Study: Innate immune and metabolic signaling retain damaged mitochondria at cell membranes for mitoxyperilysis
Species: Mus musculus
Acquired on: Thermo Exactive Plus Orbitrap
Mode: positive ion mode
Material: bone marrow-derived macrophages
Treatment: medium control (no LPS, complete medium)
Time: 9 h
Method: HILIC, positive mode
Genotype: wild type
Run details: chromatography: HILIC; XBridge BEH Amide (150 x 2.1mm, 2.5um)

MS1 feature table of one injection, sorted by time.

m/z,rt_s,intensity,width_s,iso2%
173.0783,537,1.1e6,29,-
299.1481,537,1.1e6,17,-
135.0803,537,1.0e6,24,-
261.1302,537,9.5e5,36,-
165.0756,537,7.8e5,17,-
76.0392,537,6.5e5,17,-
305.1562,537,5.9e5,21,-
679.5075,537,3.7e5,38,-
284.2059,537,2.4e5,14,-
120.0655,540,9.8e5,14,-
437.1924,540,3.8e5,10,-
193.1310,540,3.7e5,100,-
72.0682,540,3.1e5,19,-
700.4862,540,2.9e5,21,-
722.5516,542,9.0e5,12,-
250.0929,542,6.6e5,21,-
490.2429,542,3.8e5,19,-
151.0964,542,2.5e5,31,-
678.5040,544,1.1e6,36,-
700.5695,544,9.5e5,14,-
200.8590,547,6.9e5,17,-
256.8202,549,2.8e6,19,-
254.8231,549,2.1e6,19,-
198.8620,549,2.1e6,19,-
196.8649,549,1.9e6,76,-
138.9064,549,1.8e6,45,-
258.8172,549,1.3e6,19,-
140.9034,549,1.3e6,81,-
314.7785,549,1.0e6,19,-
96.9217,549,9.2e5,95,-
127.0501,549,6.7e5,12,-
316.7755,549,6.7e5,41,-
312.7815,549,6.6e5,19,-
372.7370,549,6.3e5,19,-
343.0046,549,5.2e5,12,-
374.7340,549,5.2e5,19,-
338.0493,549,5.1e5,12,-
345.0017,549,4.7e5,12,-
340.0463,549,4.6e5,10,-
432.6927,549,3.7e5,17,-
370.7399,549,3.6e5,17,-
430.6956,549,3.4e5,17,-
98.9188,549,3.0e5,100,-
347.9600,549,3.0e5,14,-
336.0523,549,2.8e5,12,-
341.0076,549,2.7e5,14,-
218.9695,549,2.7e5,29,-
260.8142,549,2.7e5,19,-
349.9571,549,2.6e5,14,-
209.1507,549,2.5e5,21,-
142.9005,549,2.4e5,19,-
168.0654,551,2.4e6,41,-
488.3000,554,2.1e6,10,-
415.2106,554,1.7e6,10,-
150.0549,554,1.7e6,38,-
473.2638,554,1.3e6,10,-
432.2372,554,7.5e5,10,-
437.1925,554,5.4e5,10,-
130.1590,554,5.2e5,128,-
461.2719,554,5.0e5,10,-
437.0276,556,8.0e5,12,-
373.0609,556,7.0e5,12,-
314.3409,556,5.3e5,29,-
213.1959,556,4.7e5,86,-
425.2137,556,4.6e5,102,-
439.0246,556,3.0e5,10,-
627.5328,556,2.5e5,57,-
393.1581,559,3.3e6,12,-
379.0689,559,3.0e6,12,-
408.1942,559,1.7e6,12,-
183.0992,559,1.1e6,107,-
114.0372,559,5.7e5,14,-
254.2221,559,4.2e5,83,-
115.0502,559,3.6e5,17,-
494.9866,559,3.5e5,9,-
307.1103,559,3.4e5,17,-
365.1924,561,4.6e5,100,-
441.2966,561,3.7e5,100,-
384.7711,563,5.6e5,21,-
526.3607,563,4.8e5,19,-
863.5612,563,2.6e5,21,-
603.5338,566,1.3e6,26,-
885.5432,566,1.1e6,24,24
605.5501,566,3.4e5,24,-
113.0708,566,3.2e5,33,-
880.5878,566,3.0e5,24,-
385.2728,568,4.6e5,19,-
290.1413,568,3.4e5,26,-
667.9488,568,2.9e5,17,-
577.5179,571,1.7e6,21,7
859.5271,571,1.1e6,24,16
575.5022,571,6.3e5,21,-
857.5114,571,6.1e5,21,-
881.5097,571,5.9e5,26,-
579.2681,571,3.9e5,12,-
311.1052,571,2.8e5,17,-
445.6352,571,2.7e5,14,-
879.4938,571,2.5e5,17,-
130.0862,573,2.7e6,64,-
183.1622,573,4.7e5,26,-
187.1439,575,6.4e5,90,-
837.5438,575,4.1e5,43,-
224.0290,575,3.6e5,17,-
854.5715,575,2.8e5,21,-
339.2883,578,3.7e6,12,-
281.0947,578,3.5e6,14,4
533.2845,578,3.0e6,12,-
258.2785,578,1.3e6,33,-
555.2655,578,1.2e6,12,-
305.1521,578,8.3e5,10,-
511.3024,578,6.6e5,12,-
199.1803,578,6.1e5,50,-
549.4874,578,5.6e5,14,-
327.1339,578,5.1e5,10,-
613.2233,578,4.1e5,12,-
350.2098,578,4.1e5,10,-
831.4971,578,4.1e5,17,-
493.2917,578,3.9e5,12,-
836.5397,578,3.5e5,67,-
166.0861,578,3.1e5,14,-
325.0583,578,2.8e5,12,-
337.1248,578,2.5e5,21,-
161.0184,582,2.4e6,12,-
240.2065,582,8.7e5,47,-
217.9854,582,3.6e5,14,-
394.1961,582,2.8e5,14,-
407.2312,582,2.5e5,14,-
138.0913,585,2.0e6,119,-
812.5391,585,9.3e5,57,-
784.5068,585,9.0e5,33,-
174.9976,585,6.1e5,24,-
163.0341,585,5.3e5,12,-
810.5230,585,4.9e5,60,-
834.5219,585,4.4e5,48,-
313.2728,585,3.4e5,10,-
362.1734,585,2.9e5,14,-
756.4752,585,2.7e5,29,-
507.2687,585,2.4e5,10,-
384.1553,585,2.4e5,12,-
144.9820,587,2.3e6,48,47
186.9951,587,1.1e6,21,-
268.9977,587,8.4e5,17,-
196.9795,587,6.6e5,21,-
311.2572,587,5.1e5,12,-
806.4890,587,4.6e5,24,-
750.5394,587,3.0e5,12,-
103.9555,587,3.0e5,43,-
505.2530,587,2.7e5,9,-
182.1902,590,4.8e5,26,-
724.5243,590,4.4e5,17,-
734.4942,590,3.7e5,36,-
194.1537,590,3.2e5,59,-
808.5801,590,2.9e5,12,-
786.5975,592,1.1e6,12,-
293.1900,592,3.8e5,19,-
125.0708,592,3.6e5,24,-
784.5824,592,2.7e5,10,-
760.5817,594,3.2e6,12,13
758.5660,594,1.1e6,9,-
782.5641,594,6.4e5,14,-
236.0323,594,5.0e5,14,-
788.6142,594,3.1e5,14,-
585.3733,594,2.7e5,19,-
702.5406,597,6.8e5,14,-
754.5323,597,5.6e5,9,-
144.0654,597,5.4e5,17,-
746.5676,597,5.1e5,14,-
192.0686,597,4.4e5,14,-
746.6035,597,3.9e5,14,-
730.5360,597,3.7e5,9,-
718.5719,597,3.1e5,12,-
272.1308,597,3.0e5,48,-
383.1624,597,2.4e5,31,-
734.5674,599,1.0e6,14,-
704.5197,599,8.8e5,7,-
744.5515,599,4.7e5,14,-
720.5521,599,3.0e5,10,-
706.5354,601,2.5e6,10,-
718.5358,601,5.7e5,14,-
339.1362,601,3.9e5,19,-
728.5176,601,3.2e5,12,-
678.5038,604,9.2e5,10,-
291.1153,604,3.8e5,12,-
217.1543,604,3.0e5,36,-
61.0398,606,3.3e6,31,-
230.2473,606,2.4e6,24,-
155.1541,606,1.9e6,31,-
530.2868,606,4.2e5,12,-
705.5878,609,3.4e6,10,9
323.1083,609,2.2e6,14,9
150.0582,609,1.3e6,17,-
368.1660,609,9.5e5,12,-
134.0599,609,7.0e5,50,-
381.1612,609,6.5e5,17,-
345.0902,609,5.2e5,12,-
727.5700,609,3.9e5,12,-
811.6659,609,2.9e5,17,-
508.3026,609,2.8e5,12,-
396.1973,609,2.5e5,14,-
153.1385,609,2.5e5,82,-
309.1258,611,1.6e6,19,-
785.6499,611,7.9e5,17,-
426.1683,611,3.3e5,14,-
471.2262,611,2.6e5,12,-
184.0726,613,1.2e6,12,-
415.2104,613,7.1e5,10,-
460.2684,613,6.8e5,14,-
473.2637,613,5.5e5,17,-
488.2999,613,5.4e5,14,-
731.6037,616,3.4e6,14,8
226.1910,616,2.6e6,55,-
243.1822,616,7.0e5,26,-
729.5879,616,5.4e5,14,-
753.5838,616,3.3e5,14,-
717.5878,618,1.2e6,17,10
351.9791,618,3.7e5,21,-
352.2300,618,3.3e5,17,-
164.1389,618,2.5e5,28,-
783.5122,621,3.1e6,14,31
428.3723,621,1.9e6,12,-
124.9997,621,1.2e6,17,-
761.6243,621,1.1e6,14,-
726.0559,621,9.7e5,10,-
841.4700,621,7.2e5,14,75
723.5387,621,6.6e5,12,-
754.5329,621,5.0e5,10,-
741.5281,621,4.3e5,12,-
485.3576,621,3.8e5,21,-
784.0141,621,3.7e5,10,-
813.4918,621,3.5e5,10,-
479.3236,621,3.3e5,12,-
785.0132,621,3.3e5,10,-
812.4921,621,3.1e5,10,-
147.0763,621,2.5e5,21,-
711.5383,623,6.0e5,14,-
463.3286,623,4.5e5,12,-
481.3392,623,2.9e5,12,-
281.7849,623,2.9e5,19,-
468.9703,623,2.9e5,21,-
91.6220,623,2.8e5,9,-
697.5228,625,1.3e6,12,-
118.0861,625,6.7e5,211,-
414.3567,625,2.7e5,9,-
561.3624,625,2.5e5,21,-
436.3540,628,5.2e5,9,-
123.0794,628,4.4e5,12,-
281.1848,628,3.3e5,24,-
374.5773,628,2.7e5,24,-
432.3098,628,2.4e5,9,-
673.5244,628,2.4e5,12,-
661.5259,630,2.8e5,9,-
137.0457,632,1.1e6,33,-
398.3254,632,6.0e5,12,-
434.3386,632,5.6e5,12,-
240.0451,632,4.1e5,50,-
408.2118,632,3.6e5,12,-
216.1954,632,2.4e5,38,-
508.3753,635,5.4e5,14,-
494.3596,635,5.1e5,19,-
257.1893,635,4.9e5,310,-
141.1021,635,3.5e5,21,-
473.2636,637,2.3e6,7,-
488.2997,637,8.3e5,9,-
183.1490,637,6.9e5,9,-
119.0854,637,6.7e5,9,-
386.3253,637,4.2e5,10,-
122.0711,637,3.9e5,12,-
229.1582,637,3.6e5,332,-
135.0803,637,3.1e5,14,-
351.3489,639,2.0e6,33,30
336.3129,639,1.7e6,30,40
836.5393,639,1.5e6,19,-
838.5554,639,8.2e5,14,-
834.5218,639,4.8e5,56,-
858.5214,639,4.7e5,14,-
717.5512,639,3.9e5,12,-
86.0960,639,3.4e5,12,-
506.3597,639,3.1e5,12,-
192.1380,639,3.0e5,52,-
372.3096,642,3.4e6,9,-
785.6497,642,2.4e6,12,-
280.1848,642,1.2e6,16,-
814.5571,642,8.2e5,14,-
251.0767,642,8.2e5,26,-
799.6654,642,7.8e5,14,-
811.6658,642,7.0e5,14,-
419.7736,642,6.7e5,14,-
194.0810,642,5.6e5,16,-
651.5326,642,4.9e5,12,-
326.3771,642,4.8e5,12,-
85.1009,642,3.9e5,14,-
480.3439,644,3.7e6,9,-
625.5169,644,3.1e6,12,-
787.6656,644,2.5e6,23,14
887.5611,644,1.9e6,12,20
270.3148,644,1.2e6,35,-
759.6334,644,1.1e6,16,46
488.3101,644,9.4e5,9,-
360.3613,644,9.4e5,12,-
729.5877,644,7.1e5,9,-
149.0232,644,4.8e5,95,-
298.3459,644,4.4e5,19,-
719.5676,644,3.3e5,14,-
786.5249,644,3.3e5,14,-
653.5484,644,3.2e5,9,-
629.5489,646,2.1e6,18,-
717.5877,646,1.6e6,14,-
552.4018,646,1.0e6,9,-
810.5227,646,7.9e5,35,-
426.3568,646,7.3e5,12,-
566.4528,646,6.3e5,9,-
368.3510,646,3.4e5,19,-
213.0754,646,3.2e5,114,-
701.5565,649,3.2e6,12,-
332.3301,649,3.1e6,12,-
788.5403,649,2.1e6,32,-
812.5388,649,1.7e6,54,-
599.5021,649,1.4e6,9,-
550.3862,649,1.3e6,12,-
124.9997,649,1.3e6,18,-
486.2944,649,9.3e5,9,-
242.1839,649,9.0e5,19,-
342.3355,649,8.7e5,21,-
212.1754,649,7.4e5,82,-
269.1376,649,5.8e5,343,-
881.5106,649,5.2e5,16,-
340.3199,649,4.9e5,21,-
760.5084,649,4.7e5,32,-
876.5553,649,4.0e5,12,-
245.1893,649,3.0e5,310,-
259.2049,649,2.6e5,273,-
124.0868,651,3.3e6,12,-
400.3409,651,3.3e6,7,-
304.2989,651,2.1e6,11,-
123.0789,651,1.8e6,11,-
601.5180,651,1.1e6,14,-
82.0524,651,1.0e6,18,-
538.3860,651,9.2e5,9,-
86.0961,651,8.4e5,12,-
256.2992,651,7.5e5,23,-
187.1261,651,7.3e5,310,-
85.1009,651,6.6e5,18,-
568.3382,651,6.1e5,16,-
452.3125,651,5.9e5,12,-
548.3705,651,4.5e5,9,-
329.1584,651,4.2e5,305,-
883.5270,651,3.9e5,14,-
570.3538,651,3.1e5,16,-
64.6009,651,2.8e5,14,-
344.2137,651,2.6e5,312,-
546.3525,653,3.5e6,9,-
460.2788,653,2.9e6,9,-
71.0853,653,1.8e6,23,-
880.5875,653,1.6e6,11,24
863.5603,653,1.3e6,11,-
784.5061,653,9.9e5,37,-
242.3822,653,8.4e5,25,-
734.4941,653,7.7e5,25,-
240.2681,653,7.5e5,23,-
91.6214,653,5.8e5,9,-
538.4222,653,5.7e5,9,-
482.2608,653,5.6e5,9,-
242.2445,653,3.5e5,9,-
71.0847,653,3.2e5,23,-
806.4886,653,3.2e5,30,-
114.1273,653,2.5e5,9,-
231.1738,653,2.4e5,288,-
885.5434,656,1.5e6,21,-
505.5212,656,5.2e5,16,-
852.5548,656,4.7e5,11,-
214.1716,656,4.5e5,14,-
835.5298,656,4.3e5,9,-
631.5649,656,3.5e5,14,-
214.2208,656,2.7e5,21,-
346.3093,656,2.5e5,28,-
184.1694,656,2.4e5,32,-
605.5496,658,2.3e6,18,13
544.3368,658,2.2e6,9,-
575.5019,658,1.7e6,11,-
214.3354,658,9.9e5,23,-
859.5270,658,9.5e5,14,27
837.5434,658,8.1e5,18,-
854.5709,658,7.1e5,11,-
857.5104,658,5.3e5,14,-
340.3925,658,4.5e5,21,-
776.5404,658,4.2e5,35,-
278.1848,660,3.3e6,14,-
215.2502,660,2.6e6,21,-
510.3909,660,2.5e6,9,-
308.2817,660,2.1e6,18,29
508.3391,660,1.1e6,11,-
555.3623,660,9.9e5,16,-
520.3389,660,9.6e5,9,-
477.4898,660,9.4e5,14,26
549.4870,660,6.8e5,11,-
229.2656,660,4.8e5,21,-
91.6220,660,4.6e5,9,-
311.1050,660,3.4e5,23,-
816.6999,660,2.9e5,42,-
323.3176,662,2.0e6,25,35
